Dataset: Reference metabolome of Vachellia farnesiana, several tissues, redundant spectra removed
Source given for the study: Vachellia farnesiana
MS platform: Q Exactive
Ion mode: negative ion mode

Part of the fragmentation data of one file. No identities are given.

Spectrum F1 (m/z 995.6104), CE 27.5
78.9577; 12
140.0108; 2
214.0479; 3
279.2327; 100
280.2360; 6
476.2780; 55
477.2811; 5

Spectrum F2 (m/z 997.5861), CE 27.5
71.0127; 3
78.9578; 29
96.9587; 4
119.1066; 3
152.9949; 44
171.0062; 11
191.9235; 2
209.1177; 7
227.0323; 4
245.0430; 56
253.2171; 27
277.2188; 2
481.2569; 100
482.2612; 8
889.2844; 3
965.5438; 3

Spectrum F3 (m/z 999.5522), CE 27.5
71.0125; 11
89.0232; 7
96.9588; 8
101.0232; 6
111.0804; 8
113.0233; 5
169.1220; 4
171.1020; 3
197.1175; 38
199.1333; 3
209.1175; 4
211.1333; 7
291.1965; 17
309.2069; 100
310.2106; 5
397.1346; 21
415.1459; 14
707.3507; 4

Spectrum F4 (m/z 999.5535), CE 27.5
71.0125; 12
89.0232; 9
96.9588; 7
101.0232; 7
111.0804; 9
113.0233; 5
125.0232; 3
169.1223; 4
197.1176; 46
209.1174; 4
211.1331; 7
291.1967; 23
309.2069; 100
310.2098; 6
397.1350; 23
415.1452; 15
689.3380; 3
707.3506; 4

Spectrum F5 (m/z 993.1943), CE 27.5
83.0125; 12
107.0127; 31
124.0156; 10
151.0027; 87
152.0107; 24
153.0184; 18
169.0134; 19
178.9978; 82
193.0132; 8
255.0294; 9
389.0728; 9
403.0454; 31
405.0624; 9
567.0571; 10
585.0673; 41
789.1304; 100
790.1328; 12
993.1936; 59

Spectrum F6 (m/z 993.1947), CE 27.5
96.9589; 18
107.0126; 23
151.0028; 62
152.0108; 22
169.0136; 21
178.9978; 77
191.0546; 12
193.0127; 11
254.0217; 12
255.0298; 13
389.0728; 14
405.0633; 12
407.0403; 12
567.0554; 14
585.0652; 18
789.1307; 95
790.1288; 13
993.1941; 100

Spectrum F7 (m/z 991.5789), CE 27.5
78.9578; 13
140.0107; 2
152.9945; 2
214.0480; 4
277.2171; 100
278.2206; 6
474.2624; 63
475.2659; 5

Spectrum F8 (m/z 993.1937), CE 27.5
83.0125; 13
107.0127; 31
124.0156; 9
151.0027; 78
152.0107; 20
153.0184; 22
169.0133; 18
178.9978; 63
255.0300; 6
269.0089; 7
375.0510; 8
389.0676; 5
403.0454; 39
585.0670; 54
586.0728; 5
789.1304; 100
790.1348; 16
993.1931; 26

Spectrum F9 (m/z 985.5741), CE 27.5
71.0126; 16
85.0282; 10
89.0232; 12
101.0232; 11
113.0233; 7
125.0234; 4
171.1019; 17
183.1383; 9
211.1334; 9
235.0818; 5
277.2171; 28
295.2278; 6
309.2071; 14
327.2175; 100
328.2210; 7
397.1350; 50
415.1453; 17
707.3498; 4

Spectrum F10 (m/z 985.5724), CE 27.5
71.0125; 4
89.0231; 3
101.0232; 3
153.1274; 3
181.1225; 2
247.2066; 4
273.1858; 2
277.2170; 8
291.1964; 20
309.2068; 100
310.2103; 8
397.1347; 14
415.1456; 5

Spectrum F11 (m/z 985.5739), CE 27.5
71.0125; 13
78.9577; 9
85.0282; 11
89.0232; 11
101.0232; 11
152.9949; 11
171.1019; 16
183.1385; 9
211.1336; 11
245.0428; 14
277.2173; 19
293.2125; 12
309.2069; 15
311.2226; 11
327.2176; 100
397.1349; 29
415.1456; 19
481.2571; 25

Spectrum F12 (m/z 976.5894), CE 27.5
78.9577; 31
96.9685; 2
152.9949; 43
171.0055; 13
227.0322; 3
245.0428; 58
253.2170; 25
481.2569; 100
482.2606; 8
